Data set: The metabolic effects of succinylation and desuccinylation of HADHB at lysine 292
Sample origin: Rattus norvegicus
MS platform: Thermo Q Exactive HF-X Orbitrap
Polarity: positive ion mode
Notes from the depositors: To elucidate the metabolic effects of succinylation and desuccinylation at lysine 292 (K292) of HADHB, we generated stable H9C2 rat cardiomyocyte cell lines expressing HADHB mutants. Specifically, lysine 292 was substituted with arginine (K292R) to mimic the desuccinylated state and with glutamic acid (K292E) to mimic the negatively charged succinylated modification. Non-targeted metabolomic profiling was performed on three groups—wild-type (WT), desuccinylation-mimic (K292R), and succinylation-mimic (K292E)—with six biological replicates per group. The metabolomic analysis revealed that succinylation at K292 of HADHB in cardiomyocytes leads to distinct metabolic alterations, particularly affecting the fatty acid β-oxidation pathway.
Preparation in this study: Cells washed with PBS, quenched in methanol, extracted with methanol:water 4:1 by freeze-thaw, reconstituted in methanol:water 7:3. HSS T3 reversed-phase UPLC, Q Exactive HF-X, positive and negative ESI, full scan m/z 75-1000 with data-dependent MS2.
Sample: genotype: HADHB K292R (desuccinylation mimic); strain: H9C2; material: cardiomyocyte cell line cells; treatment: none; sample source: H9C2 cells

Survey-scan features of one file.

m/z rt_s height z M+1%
107.5841 359 2.4e6 - -
553.2905 359 2.2e6 - -
262.1898 359 2.1e6 - -
432.2937 359 2.1e6 - -
245.2195 359 2.0e6 - -
95.0608 359 2.0e6 - -
227.1431 359 1.9e6 - -
370.2226 359 1.4e6 - -
356.2664 359 1.4e6 - -
93.0704 359 1.2e6 - -
340.2722 360 3.7e6 - -
373.2739 360 2.5e6 - -
90.0744 360 1.5e6 - -
488.3507 360 1.4e6 - -
400.1961 361 9.4e6 1 28
280.2636 361 7.7e6 - -
275.1855 361 4.0e6 - -
249.1489 361 3.9e6 - -
405.1529 361 3.8e6 - -
383.1715 361 3.4e6 - -
510.2673 361 2.9e6 - -
451.2759 361 1.6e6 - -
197.1535 361 1.6e6 - -
394.3030 361 1.2e6 - -
151.0966 361 1.1e6 - -
121.0649 361 1.0e6 - -
511.2971 361 8.7e6 - -
551.2905 361 5.2e6 - -
267.1622 361 4.2e6 - -
223.1695 361 3.1e6 - -
159.1170 361 2.8e6 - -
508.2683 361 2.8e6 - -
141.0911 361 2.7e6 - -
249.2063 361 2.6e6 - -
297.1677 361 2.0e6 - -
239.2126 361 1.9e6 - -
193.1226 361 1.7e6 - -
572.2994 361 1.5e6 - -
271.1884 361 1.4e6 - -
311.2223 361 1.4e6 - -
241.1801 361 1.3e6 - -
151.0614 361 1.2e6 - -
163.1119 361 1.0e6 - -
155.9743 361 8.7e5 - -
233.1176 362 8.5e6 - -
177.1269 362 3.3e6 - -
168.1385 362 2.9e6 - -
84.0580 362 2.0e6 - -
284.0979 362 1.4e6 - -
523.3578 362 1.1e6 - -
163.0751 362 1.0e6 - -
307.1893 362 9.6e5 - -
254.1749 363 1.9e6 - -
283.1900 363 1.7e6 - -
183.1742 363 1.3e6 - -
177.1637 363 1.0e6 - -
298.2733 364 6.7e6 1 22
237.1487 364 3.1e6 - -
132.0354 364 1.8e6 - -
278.1752 364 1.4e6 - -
136.1122 364 1.2e6 - -
447.2009 364 2.8e6 - -
353.2317 364 1.6e6 - -
299.3047 364 1.6e6 - -
148.0606 364 8.5e5 - -
186.0764 364 8.5e5 - -
524.2973 365 2.8e6 - -
286.2744 365 2.7e6 - -
400.7644 365 1.5e6 - -
265.1791 365 1.3e6 - -
155.1068 365 1.1e6 - -
95.0444 365 1.0e6 - -
171.1376 365 8.8e5 - -
184.1695 365 8.1e5 - -
379.0264 366 3.4e6 - -
258.2059 366 2.3e6 - -
268.2628 366 2.1e6 - -
196.1336 366 1.6e6 - -
195.1227 366 1.4e6 - -
297.2420 366 8.7e5 - -
205.1590 366 7.9e5 - -
213.1967 367 1.9e6 - -
198.0168 367 8.4e5 - -
381.3109 367 2.0e6 - -
260.1683 367 1.2e6 - -
179.1433 367 1.1e6 - -
106.0654 367 1.0e6 - -
454.2923 367 9.6e5 - -
295.1897 367 8.1e5 - -
84.0812 368 6.3e6 - -
301.0828 368 2.5e6 - -
242.2112 368 2.4e6 - -
302.2700 368 2.2e6 - -
115.0755 368 1.4e6 - -
320.2586 368 1.2e6 - -
114.0553 368 1.1e6 - -
226.1802 368 1.0e6 - -
328.1761 368 9.8e5 - -
123.1169 369 4.5e6 - -
369.3522 369 3.8e6 - -
191.1061 369 2.7e6 - -
169.1222 369 2.1e6 - -
767.5391 369 1.3e6 - -
293.2108 369 1.1e6 - -
229.1440 369 9.3e5 - -
153.0771 369 7.9e5 - -
475.2385 370 5.5e6 1 33
213.1484 370 1.3e6 - -
306.1915 370 1.3e6 - -
149.0962 370 1.2e6 - -
525.3040 370 1.2e6 - -
93.1408 370 1.2e6 - -
759.5685 370 4.5e6 - -
466.2921 370 2.1e6 - -
177.0549 370 1.9e6 - -
171.0763 370 1.3e6 - -
285.2063 370 1.2e6 - -
254.2110 370 1.1e6 - -
728.5281 370 9.9e5 - -
138.0549 370 8.1e5 - -
448.2322 371 7.8e6 1 24
346.3319 371 5.0e6 1 20
315.1431 371 2.0e6 - -
223.0963 371 1.5e6 - -
370.3550 371 1.2e6 - -
271.1902 371 1.0e6 - -
257.1386 371 9.0e5 - -
284.9731 371 8.6e5 - -
372.2427 372 5.0e6 1 29
438.2986 372 1.2e6 - -
146.9802 372 1.0e6 - -
268.9980 372 9.9e5 - -
175.1121 372 7.8e5 - -
270.2066 373 9.6e6 - -
113.0602 373 5.5e6 - -
275.1613 373 5.1e6 - -
286.3107 373 4.0e6 - -
217.1594 373 3.7e6 - -
267.1950 373 3.6e6 - -
432.2401 373 3.5e6 1 32
275.1859 373 3.5e6 - -
297.1675 373 3.4e6 - -
460.2698 373 3.3e6 - -
260.2378 373 2.2e6 - -
291.1589 373 2.2e6 - -
249.1117 373 1.8e6 - -
179.1070 373 1.3e6 - -
335.2559 373 1.2e6 - -
127.0756 373 1.0e6 - -
150.0269 373 1.0e6 - -
399.7643 373 9.5e5 - -
130.5333 373 9.3e5 - -
279.1946 373 8.5e5 - -
115.0948 373 7.6e5 - -
292.2553 373 7.5e5 - -
344.2624 373 4.6e6 - -
437.1931 373 1.4e6 - -
112.8959 373 1.3e6 - -
284.2951 373 8.5e5 - -
122.0604 373 8.1e5 - -
136.0757 373 7.8e5 - -
601.3359 374 1.7e6 - -
184.0970 374 1.3e6 - -
274.7359 374 1.3e6 - -
599.3149 374 8.1e5 - -
258.2795 375 5.3e6 - -
274.1840 375 3.9e6 - -
705.5294 375 3.6e6 - -
209.1533 375 2.9e6 - -
343.7873 375 1.7e6 - -
165.1276 375 1.1e6 - -
166.1230 375 8.9e5 - -
303.1745 376 4.7e6 - -
498.2823 376 2.2e6 - -
83.0667 376 1.4e6 - -
311.1863 376 1.1e6 - -
308.2792 376 8.4e5 - -
231.1377 376 3.1e6 - -
548.2976 376 2.5e6 - -
249.1487 376 2.0e6 - -
239.1640 376 1.7e6 - -
765.5343 376 1.4e6 - -
130.1592 376 1.3e6 - -
174.9922 376 9.7e5 - -
318.2439 376 8.8e5 - -
546.3568 376 8.6e5 - -
440.3589 376 8.1e5 - -
331.0020 377 9.3e6 1 12
251.0001 377 4.6e6 - -
341.3057 377 4.6e6 1 18
295.2601 377 2.9e6 - -
252.9970 377 2.4e6 - -
438.3529 377 2.4e6 - -
362.3072 377 2.3e6 - -
235.1328 377 1.9e6 - -
299.2576 377 1.6e6 - -
191.1796 377 1.4e6 - -
302.2150 377 1.4e6 - -
345.2654 377 1.3e6 - -
147.0804 378 6.8e6 - -
255.1948 378 5.9e6 - -
177.0908 378 1.7e6 - -
785.5764 378 1.6e6 - -
720.5516 378 1.4e6 - -
510.3539 378 1.4e6 - -
239.2007 378 1.1e6 - -
225.1491 378 1.0e6 - -
146.0187 378 1.0e6 - -
237.1842 379 7.0e6 1 24
368.1103 379 6.6e6 1 21
825.6343 379 2.9e6 - -
272.2208 379 2.7e6 - -
277.1785 379 2.4e6 - -
526.3780 379 2.3e6 - -
212.2009 379 2.2e6 - -
193.1228 379 1.2e6 - -
452.3135 379 1.2e6 - -
342.2792 379 1.0e6 - -
497.3422 379 9.8e5 - -
189.1639 379 9.7e5 - -
502.2936 379 5.6e6 1 28
453.1885 379 3.0e6 - -
480.3069 379 2.8e6 - -
309.2046 379 2.1e6 - -
836.5377 379 1.5e6 - -
529.3141 379 9.2e5 - -
339.2904 380 4.0e6 - -
279.1227 380 3.6e6 - -
229.0862 380 3.0e6 - -
214.2532 380 2.8e6 - -
213.1851 380 2.6e6 - -
242.2842 380 1.8e6 - -
264.2685 380 1.8e6 - -
229.0119 380 1.6e6 - -
146.0964 380 1.5e6 - -
779.5368 380 1.3e6 - -
213.1484 380 8.9e5 - -
448.2313 381 7.9e6 1 32
426.2623 381 4.6e6 - -
195.1379 381 3.9e6 - -
219.1378 381 2.9e6 - -
320.2581 381 2.6e6 - -
252.2685 381 2.5e6 - -
115.0868 381 2.2e6 - -
113.0964 381 1.8e6 - -
77.5397 381 1.7e6 - -
153.0771 381 9.2e5 - -
312.3260 381 7.8e5 - -
272.2952 382 4.0e6 - -
359.2586 382 3.7e6 - -
490.2891 382 2.3e6 - -
583.3247 382 2.3e6 - -
276.2325 382 2.0e6 - -
291.2527 382 2.0e6 - -
107.0494 382 2.0e6 - -
482.3621 382 1.8e6 - -
136.9403 382 1.4e6 - -
151.0758 382 9.9e5 - -
338.1961 382 1.0e7 1 20
372.3132 382 8.2e6 1 32
105.0703 382 7.6e6 - -
115.0544 382 7.1e6 - -
161.0596 382 3.7e6 - -
274.1444 382 3.7e6 - -
83.0498 382 2.2e6 - -
413.1958 382 2.1e6 - -
215.1064 382 1.9e6 - -
140.0683 382 1.6e6 - -
120.0571 382 1.4e6 - -
77.5421 382 1.2e6 - -
117.0702 383 6.8e6 - -
492.3065 383 5.4e6 - -
714.4953 383 4.8e6 - -
397.2009 383 4.7e6 - -
132.0810 383 4.5e6 - -
295.1183 383 3.5e6 - -
103.8048 383 3.5e6 - -
101.0714 383 2.2e6 - -
78.2874 383 2.0e6 - -
263.1281 383 1.8e6 - -
738.5086 383 1.6e6 - -
117.0744 383 1.5e6 - -
890.6802 383 1.4e6 - -
85.0290 383 1.2e6 - -
105.0425 384 5.1e6 - -
103.8003 384 4.8e6 - -
503.2936 384 1.7e6 - -
108.0570 384 1.7e6 - -
120.0812 384 1.6e6 - -
731.5986 384 1.2e6 - -
267.1587 385 2.9e6 - -
104.0624 385 2.5e6 - -
183.0802 385 2.3e6 - -
488.3005 385 1.4e6 - -
129.0548 385 1.4e6 - -
249.1850 385 1.3e6 - -
761.5819 385 1.3e6 - -
144.0807 385 1.3e6 - -
299.1492 385 7.5e6 1 27
764.5126 385 5.2e6 - -
446.2526 385 2.4e6 - -
106.0654 385 2.2e6 - -
221.1539 385 2.2e6 - -
108.0892 385 1.7e6 - -
769.5519 385 1.6e6 - -
599.5039 385 1.1e6 - -
186.1848 386 7.4e6 - -
288.2527 386 3.5e6 - -
550.2642 386 3.2e6 - -
338.3416 386 3.0e6 - -
103.0546 386 2.0e6 - -
538.4444 386 2.0e6 - -
473.2652 386 1.9e6 - -
717.5193 386 1.8e6 - -
251.1647 386 1.5e6 - -
120.1020 386 1.2e6 - -
93.0704 386 1.1e6 - -
125.0960 387 5.5e6 - -
268.2273 387 5.3e6 - -
291.2424 387 4.2e6 - -
279.2316 387 4.1e6 - -
284.2946 387 3.8e6 - -
335.2782 387 3.1e6 - -
550.3890 387 3.0e6 - -
311.2578 387 2.6e6 - -
497.3401 387 1.9e6 - -
352.3065 387 1.7e6 - -
313.2743 387 1.5e6 - -
249.2324 387 1.2e6 - -
518.3239 388 6.5e6 1 32
355.0700 388 3.3e6 - -
236.1639 388 2.3e6 - -
413.2666 388 2.2e6 - -
208.2061 388 2.0e6 - -
111.0807 388 2.0e6 - -
263.2218 388 1.8e6 - -
726.5479 388 1.7e6 - -
147.1124 388 1.1e6 - -
546.3212 388 7.5e6 1 42
121.1014 388 5.3e6 - -
324.2732 388 4.6e6 - -
256.2636 388 3.0e6 - -
149.1324 388 2.8e6 - -
487.2969 388 2.3e6 - -
151.1481 388 1.9e6 - -
500.3773 389 6.3e6 1 31
307.2467 389 5.8e6 - -
396.3313 389 2.2e6 - -
476.2780 389 2.1e6 - -
164.1365 389 1.5e6 - -
529.3141 389 1.4e6 - -
398.3251 390 8.8e6 1 34
215.1062 390 8.7e6 - -
468.3452 390 6.8e6 1 27
203.0706 390 5.9e6 - -
395.3001 390 5.6e6 - -
198.1856 390 2.9e6 - -
389.2297 390 2.3e6 - -
313.2365 390 1.9e6 - -
203.1794 390 1.8e6 - -
147.0803 390 1.8e6 - -
357.2604 390 1.2e6 - -
417.2815 391 5.1e6 1 38
111.1170 391 3.1e6 - -
439.3246 391 2.8e6 - -
785.5763 391 2.8e6 - -
254.2115 391 2.6e6 - -
410.2662 391 2.2e6 - -
175.0759 391 2.0e6 - -
328.3199 391 2.0e6 - -
259.1665 391 1.9e6 - -
226.2169 391 1.8e6 - -
736.5198 391 1.7e6 - -
255.0988 391 1.7e6 - -
123.5826 391 1.3e6 - -
219.1746 391 8.3e6 1 13
729.5882 391 7.8e6 - -
129.1277 391 3.4e6 - -
677.5609 391 3.2e6 - -
516.3030 391 2.9e6 - -
329.2304 391 2.4e6 - -
257.0997 391 2.1e6 - -
123.5782 391 1.9e6 - -
327.3381 391 1.8e6 - -
731.6092 391 1.8e6 - -
311.2224 391 1.8e6 - -
702.5015 391 1.6e6 - -
78.3973 391 1.3e6 - -
153.0407 391 1.2e6 - -
233.0966 392 8.5e6 - -
437.3200 392 4.7e6 - -
221.1894 392 2.0e6 - -
192.1099 392 1.7e6 - -
237.1116 392 1.6e6 - -
704.6351 392 9.2e5 - -
89.0714 393 6.9e6 - -
227.2008 393 5.7e6 - -
386.3271 393 4.1e6 - -
508.3756 393 4.1e6 - -
318.1920 393 3.5e6 - -
